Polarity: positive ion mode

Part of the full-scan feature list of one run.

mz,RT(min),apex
184.976,8.57,2.4e1
145.919,8.57,1.2e1
139.988,8.58,2.7e1
115.960,8.58,2.5e1
114.967,8.59,1.4e1
265.100,8.61,3.1e1
139.982,8.62,2.5e1
169.974,8.63,2.2e1
171.991,8.65,1.9e1
111.516,8.65,1.8e1
115.964,8.66,2.9e1
140.992,8.68,1.4e1
241.886,8.71,1.9e1
156.960,8.71,1.6e1
145.931,8.72,2.4e1
169.977,8.73,2.1e1
154.984,8.73,1.7e1
303.883,8.74,1.7e1
117.931,8.74,1.1e1
186.954,8.74,5.8e1
467.272,8.75,1.4e1
112.957,8.77,2.1e1
140.960,8.77,1.1e1
145.925,8.78,1.8e1
114.966,8.79,1.4e1
139.980,8.80,2.6e1
111.982,8.81,2.9e1
241.878,8.81,2.4e1
165.980,8.81,1.4e1
449.258,8.82,1.4e1
141.956,8.85,4.5e1
110.016,8.86,2.7e1
100.506,8.87,3.3e1
140.993,8.88,1.6e1
111.979,8.90,3.1e1
114.970,8.90,1.6e1
130.964,8.90,6.9e1
157.998,8.90,1.5e1
113.009,8.91,1.2e1
143.958,8.92,2.2e1
258.883,8.92,2.1e1
140.998,8.92,1.3e1
184.976,8.93,1.7e1
111.981,8.95,2.8e1
159.961,8.95,1.7e1
186.955,8.95,6.5e1
140.959,8.97,1.2e1
111.521,9.01,2.3e1
143.960,9.01,2.3e1
486.085,9.02,3.9e1
159.965,9.02,1.8e1
419.225,9.03,6.5e1
115.962,9.03,2.4e1
121.062,9.04,5.2e1
241.885,9.05,2.6e1
466.213,9.06,6.5e1
186.956,9.06,5.9e1
790.361,9.06,3.2e1
145.935,9.06,2.0e1
112.958,9.06,2.9e1
487.091,9.06,2.1e1
405.209,9.06,1.8e1
281.096,9.07,2.9e1
489.103,9.07,1.7e1
184.982,9.07,1.7e1
420.228,9.08,1.2e1
119.045,9.09,1.2e1
267.120,9.10,4.9e1
486.098,9.10,4.1e1
156.963,9.10,1.6e1
366.035,9.11,1.5e1
449.268,9.11,1.2e1
157.995,9.12,1.4e1
106.064,9.12,1.2e1
433.233,9.12,4.3e1
169.966,9.12,1.6e1
112.518,9.12,1.1e1
141.960,9.13,5.1e1
114.971,9.13,1.3e1
288.281,9.13,1.2e1
112.957,9.14,2.3e1
186.953,9.15,6.1e1
106.072,9.15,1.2e1
115.961,9.16,2.8e1
111.516,9.16,1.7e1
389.174,9.17,3.4e1
111.984,9.17,2.2e1
159.959,9.18,1.5e1
101.067,9.18,1.4e1
111.979,9.19,2.9e1
154.987,9.19,1.4e1
100.009,9.19,1.3e1
111.519,9.21,2.1e1
141.956,9.23,5.2e1
143.954,9.23,2.0e1
790.359,9.23,2.6e1
157.998,9.23,1.8e1
186.955,9.24,6.2e1
369.158,9.24,2.2e1
410.158,9.25,5.3e1
169.974,9.26,2.0e1
433.230,9.27,3.2e1
425.125,9.27,2.5e1
145.928,9.27,2.2e1
420.218,9.27,1.5e1
112.968,9.27,1.4e1
171.990,9.33,2.2e1
303.887,9.34,1.2e1
186.953,9.34,6.1e1
114.970,9.35,1.3e1
141.958,9.36,6.1e1
111.515,9.36,1.4e1
156.960,9.36,1.1e1
140.993,9.37,1.3e1
110.015,9.38,3.1e1
139.984,9.38,2.9e1
113.013,9.38,1.6e1
111.518,9.39,1.9e1
145.953,9.39,1.7e1
182.986,9.40,1.6e1
184.980,9.41,2.3e1
100.505,9.44,2.6e1
143.954,9.45,1.8e1
114.966,9.48,1.4e1
241.884,9.49,2.6e1
117.953,9.49,1.8e1
128.949,9.50,5.9e1
169.980,9.52,2.0e1
186.953,9.53,6.2e1
115.961,9.53,3.2e1
111.979,9.54,3.1e1
139.984,9.54,2.9e1
117.957,9.54,1.3e1
303.881,9.55,1.2e1
159.964,9.59,1.7e1
154.992,9.61,1.7e1
130.963,9.62,6.0e1
184.982,9.63,2.6e1
241.884,9.65,2.2e1
112.960,9.65,1.9e1
157.998,9.65,1.2e1
100.506,9.66,3.6e1
113.014,9.66,1.5e1
171.994,9.67,1.2e1
258.879,9.68,1.5e1
165.983,9.70,1.5e1
115.965,9.72,3.1e1
114.968,9.77,1.6e1
128.951,9.78,6.6e1
184.984,9.78,2.3e1
241.880,9.79,2.5e1
943.658,9.80,1.3e1
157.082,9.81,1.6e1
111.516,9.82,2.7e1
112.517,9.83,1.4e1
114.969,9.84,1.6e1
1179.134,9.84,1.1e1
184.975,9.87,2.0e1
258.882,9.88,2.0e1
139.985,9.89,2.9e1
117.955,9.89,1.6e1
140.990,9.89,1.3e1
1179.340,9.89,1.1e1
186.954,9.89,5.7e1
182.980,9.90,2.0e1
112.957,9.92,2.5e1
953.487,9.92,1.4e1
115.961,9.93,3.0e1
1191.642,9.93,1.2e1
130.965,9.94,5.1e1
140.994,9.94,1.8e1
169.977,9.94,1.7e1
303.886,9.94,1.6e1
113.013,9.97,1.2e1
144.983,9.97,1.1e1
145.927,9.98,2.1e1
157.999,9.98,1.2e1
128.949,10.01,6.9e1
186.956,10.01,5.9e1
141.957,10.01,5.8e1
143.958,10.01,2.7e1
111.983,10.02,2.0e1
165.984,10.02,1.2e1
117.935,10.02,1.2e1
139.984,10.05,3.5e1
446.244,10.05,3.3e1
241.876,10.05,2.6e1
1179.875,10.05,1.1e1
447.236,10.05,1.3e1
140.962,10.05,1.1e1
186.953,10.06,6.6e1
437.179,10.06,1.9e1
112.957,10.06,1.8e1
1179.613,10.06,1.3e1
145.948,10.07,1.6e1
171.990,10.07,1.3e1
154.986,10.08,2.6e1
182.977,10.09,2.1e1
112.515,10.09,1.2e1
415.206,10.10,4.5e1
241.883,10.10,3.0e1
100.005,10.10,1.1e1
416.199,10.11,2.2e1
113.014,10.11,1.7e1
114.969,10.11,1.3e1
953.463,10.11,1.1e1
157.075,10.13,1.4e1
100.506,10.14,3.8e1
111.516,10.15,2.9e1
337.241,10.16,1.6e1
694.389,10.16,1.1e1
337.230,10.16,2.2e1
159.961,10.16,2.0e1
115.965,10.18,2.8e1
101.067,10.19,1.1e1
497.299,10.21,1.7e1
182.984,10.22,1.7e1
112.957,10.22,2.2e1
367.139,10.22,1.6e1
153.981,10.22,1.3e1
186.956,10.25,6.1e1
415.211,10.25,3.1e1
460.249,10.25,2.1e1
159.967,10.25,1.9e1
100.011,10.25,1.3e1
165.981,10.26,1.5e1
145.950,10.26,1.1e1
415.199,10.27,3.4e1
446.248,10.27,3.2e1
171.993,10.27,1.2e1
139.986,10.27,3.4e1
659.354,10.28,1.3e1
159.963,10.31,1.7e1
125.969,10.31,1.3e1
110.016,10.32,4.4e1
157.998,10.32,1.2e1
100.506,10.32,3.2e1
140.993,10.32,2.3e1
699.333,10.33,2.9e1
141.959,10.34,6.3e1
156.968,10.36,1.5e1
115.965,10.37,3.1e1
112.959,10.37,1.9e1
157.077,10.38,1.3e1
182.970,10.38,1.8e1
112.517,10.38,1.5e1
519.318,10.42,3.5e1
171.991,10.42,1.7e1
169.975,10.43,2.0e1
368.141,10.43,1.9e1
186.958,10.43,5.8e1
145.940,10.43,1.7e1
241.880,10.44,3.1e1
184.981,10.44,3.0e1
101.067,10.44,1.1e1
732.274,10.47,1.5e1
141.956,10.48,5.2e1
354.271,10.48,4.6e1
731.283,10.49,5.4e1
367.144,10.50,4.8e1
335.259,10.50,4.5e1
293.205,10.50,1.2e1
731.275,10.52,5.5e1
184.979,10.52,2.5e1
140.993,10.52,1.4e1
571.227,10.52,1.4e1
141.961,10.53,6.0e1
111.517,10.54,2.7e1
115.960,10.54,2.6e1
117.954,10.54,1.4e1
261.222,10.55,3.3e1
243.879,10.55,1.2e1
367.136,10.56,3.7e1
366.141,10.56,2.0e1
695.400,10.57,3.8e1
143.959,10.60,2.9e1
730.268,10.61,6.2e1
335.255,10.62,2.5e1
112.518,10.62,1.8e1
492.262,10.63,2.8e1
141.958,10.64,4.9e1
158.002,10.64,1.8e1
115.962,10.65,2.7e1
140.989,10.65,1.8e1
452.233,10.65,1.7e1
169.975,10.65,1.4e1
700.342,10.67,6.7e1
140.955,10.67,1.1e1
112.958,10.68,2.1e1
184.981,10.70,2.9e1
113.012,10.70,1.8e1
477.268,10.71,3.4e1
171.993,10.71,1.2e1
367.142,10.73,2.6e1
520.281,10.74,6.8e1
186.957,10.74,5.9e1
694.394,10.74,5.5e1
540.306,10.75,1.6e1
182.957,10.75,1.6e1
165.984,10.75,1.5e1
477.272,10.76,3.8e1
128.948,10.76,5.5e1
367.651,10.76,1.3e1
303.887,10.76,1.2e1
100.009,10.78,1.3e1
677.356,10.78,1.2e1
154.980,10.79,2.9e1
335.250,10.79,2.1e1
366.136,10.80,1.1e1
731.280,10.81,3.4e1
695.378,10.81,2.5e1
139.987,10.83,4.4e1
278.212,10.83,2.4e1
140.988,10.85,1.7e1
153.969,10.88,2.0e1
577.269,10.89,4.5e1
111.517,10.89,2.5e1
278.217,10.90,3.1e1
595.282,10.90,1.4e1
165.981,10.91,1.5e1
112.515,10.93,1.8e1
186.952,10.93,4.4e1
492.262,10.93,2.1e1
143.955,10.95,3.6e1
112.953,10.95,1.8e1
114.965,10.95,1.6e1
158.001,10.95,1.4e1
333.234,10.96,4.6e1
141.958,10.98,5.7e1
241.878,11.00,3.5e1
115.962,11.00,2.6e1
117.960,11.00,1.3e1
334.246,11.01,1.3e1
143.959,11.02,4.0e1
169.982,11.02,1.2e1
333.234,11.03,6.8e1
112.513,11.03,2.1e1
521.268,11.03,1.4e1
130.965,11.04,3.2e1
101.068,11.04,1.4e1
165.987,11.04,1.2e1
128.950,11.04,4.9e1
100.506,11.04,4.3e1
111.515,11.04,3.2e1
505.236,11.04,1.6e1
112.950,11.04,1.3e1
577.262,11.05,2.8e1
141.956,11.06,5.6e1
111.979,11.06,2.1e1
258.889,11.06,1.9e1
157.079,11.06,1.3e1
558.149,11.07,1.6e1
115.965,11.08,3.1e1
100.007,11.08,1.3e1
184.983,11.09,3.1e1
141.961,11.10,5.4e1
241.879,11.10,3.3e1
479.283,11.10,2.6e1
182.980,11.10,2.2e1
291.188,11.10,1.6e1
113.010,11.10,1.3e1
333.238,11.11,6.1e1
245.872,11.12,1.2e1
130.961,11.14,2.8e1
142.989,11.15,1.4e1
579.273,11.15,3.8e1
577.267,11.15,2.5e1
100.011,11.16,1.4e1
452.234,11.16,1.2e1
1353.049,11.17,2.0e1
1014.518,11.19,1.9e1
111.517,11.20,2.8e1
157.078,11.20,1.4e1
101.070,11.20,1.3e1
494.311,11.20,1.3e1
1015.009,11.21,1.4e1
633.187,11.21,1.3e1
186.958,11.22,5.1e1
1352.698,11.22,1.8e1
113.012,11.22,1.8e1
113.962,11.23,6.3e1
243.876,11.23,1.6e1
537.302,11.24,3.4e1
141.956,11.25,5.9e1
140.997,11.25,1.9e1
157.998,11.25,1.3e1
145.936,11.26,2.3e1
117.958,11.26,1.8e1
580.289,11.27,1.2e1
139.985,11.28,4.5e1
1018.500,11.30,1.2e1
497.310,11.31,1.5e1
563.169,11.31,1.7e1
112.958,11.32,1.6e1
1014.540,11.32,1.5e1
157.078,11.32,1.4e1
130.964,11.33,3.1e1
507.265,11.33,2.3e1
165.986,11.33,1.2e1
241.877,11.35,2.4e1
